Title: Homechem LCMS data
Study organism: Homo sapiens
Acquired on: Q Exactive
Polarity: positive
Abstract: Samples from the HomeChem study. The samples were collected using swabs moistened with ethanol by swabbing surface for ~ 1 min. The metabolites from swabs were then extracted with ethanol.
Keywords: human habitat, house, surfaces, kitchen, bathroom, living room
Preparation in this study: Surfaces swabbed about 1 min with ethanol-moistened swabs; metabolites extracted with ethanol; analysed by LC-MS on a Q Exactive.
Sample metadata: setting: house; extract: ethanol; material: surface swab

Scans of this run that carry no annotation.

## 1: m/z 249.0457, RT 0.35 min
peak 101.0084 7
peak 119.0188 17
peak 129.0031 59
peak 131.0187 11
peak 143.0188 44
peak 147.0137 100
peak 155.0188 37
peak 159.0137 22
peak 161.0296 26
peak 167.0194 4
peak 171.0136 16
peak 173.0294 39
peak 177.0242 17
peak 183.0141 5
peak 185.0291 9
peak 189.0242 48
peak 203.0380 4
peak 207.0338 6
peak 219.0347 4
peak 221.0508 9
peak 231.0349 5
peak 249.0455 52

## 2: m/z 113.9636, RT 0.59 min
peak 90.9477 100
peak 91.0574 1
peak 108.9582 25
peak 113.9636 37

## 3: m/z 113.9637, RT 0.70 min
peak 90.9477 100
peak 91.0576 1
peak 108.9583 21
peak 113.9636 35

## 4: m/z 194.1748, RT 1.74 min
peak 107.0490 6
peak 135.0439 100
peak 176.0701 5
peak 179.0338 4

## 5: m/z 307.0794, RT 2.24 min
peak 88.9019 2
peak 186.7822 2
peak 289.1412 2
peak 307.0784 100

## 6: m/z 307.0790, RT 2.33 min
peak 98.1231 2
peak 193.0372 2
peak 243.0540 3
peak 289.1394 3
peak 307.0785 100

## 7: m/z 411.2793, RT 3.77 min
peak 85.0645 31
peak 93.0698 50
peak 97.1016 38
peak 99.0438 32
peak 107.0856 59
peak 109.0646 30
peak 123.0801 59
peak 125.0601 35
peak 125.0961 100
peak 135.0803 32
peak 139.0753 53
peak 143.1067 68
peak 145.1015 27
peak 159.1169 39
peak 163.1112 30
peak 167.0701 30
peak 175.1118 32
peak 181.1214 28
peak 189.1127 29
peak 217.0813 93
peak 251.1251 49
peak 393.2252 59

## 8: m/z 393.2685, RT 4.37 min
peak 93.0699 24
peak 95.0856 16
peak 99.0440 25
peak 105.0698 14
peak 107.0852 18
peak 109.0647 19
peak 109.1011 17
peak 119.0852 20
peak 121.0646 14
peak 121.1007 21
peak 123.0801 18
peak 125.0594 13
peak 125.0960 23
peak 127.1117 23
peak 133.1009 19
peak 135.0801 17
peak 139.0750 14
peak 147.1165 16
peak 149.0962 16
peak 163.1111 13
peak 205.1215 16
peak 393.2633 100

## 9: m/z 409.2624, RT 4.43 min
peak 83.0493 9
peak 91.0545 6
peak 93.0698 6
peak 95.0854 8
peak 97.0645 6
peak 99.0439 11
peak 101.0596 7
peak 107.0858 7
peak 109.0651 7
peak 119.0854 9
peak 123.0801 15
peak 125.0960 12
peak 127.1114 11
peak 137.0956 8
peak 139.1111 7
peak 153.0910 8
peak 155.1067 7
peak 179.1073 6
peak 189.1264 7
peak 193.1602 6
peak 400.8314 6
peak 409.2629 100

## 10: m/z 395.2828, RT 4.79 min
peak 81.0699 71
peak 85.0648 56
peak 93.0697 47
peak 95.0488 38
peak 95.0855 82
peak 99.0439 65
peak 105.0699 45
peak 107.0855 100
peak 111.0802 45
peak 119.0856 50
peak 121.1009 43
peak 123.0804 79
peak 125.0960 72
peak 127.1115 46
peak 133.1013 50
peak 135.0799 43
peak 135.1165 37
peak 137.0957 41
peak 151.1111 44
peak 163.1120 47
peak 213.1633 36
peak 377.2304 82

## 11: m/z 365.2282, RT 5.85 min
peak 83.0492 6
peak 95.0858 6
peak 109.1016 6
peak 237.1454 9
peak 251.1248 12
peak 279.7800 6
peak 320.2234 6
peak 365.2296 100

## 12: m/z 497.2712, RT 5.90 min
peak 83.0853 9
peak 95.0852 8
peak 97.1014 12
peak 107.0854 8
peak 111.0806 7
peak 125.0962 12
peak 178.9052 5
peak 225.1100 18
peak 239.1256 18
peak 281.1358 7
peak 289.7493 5
peak 295.1512 9
peak 297.9638 7
peak 400.7138 6
peak 497.2657 100

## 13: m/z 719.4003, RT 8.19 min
peak 261.7691 2
peak 405.0796 2
peak 451.1844 2
peak 599.4481 12
peak 719.3945 100

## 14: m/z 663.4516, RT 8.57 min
peak 147.1162 2
peak 170.8170 1
peak 251.0455 2
peak 274.0812 1
peak 327.0394 3
peak 327.0778 47
peak 327.1159 3
peak 383.1404 79
peak 439.2032 89
peak 495.2657 100
peak 551.3279 36
peak 607.3926 28

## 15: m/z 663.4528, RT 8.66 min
peak 147.1172 2
peak 251.0480 3
peak 327.0779 34
peak 383.1407 56
peak 439.2032 77
peak 495.2655 100
peak 551.3283 37
peak 607.3907 25
peak 663.4565 7

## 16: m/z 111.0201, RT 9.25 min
peak 88.0042 100
peak 93.0697 6
peak 97.0094 74
peak 100.0143 3
peak 102.9559 2
peak 106.0145 4

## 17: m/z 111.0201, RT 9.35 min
peak 88.0043 100
peak 89.0066 3
peak 93.0700 5
peak 97.0095 72
peak 106.0150 5

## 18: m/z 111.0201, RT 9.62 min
peak 78.9989 2
peak 88.0042 100
peak 93.0698 3
peak 97.0095 82
peak 106.0148 5
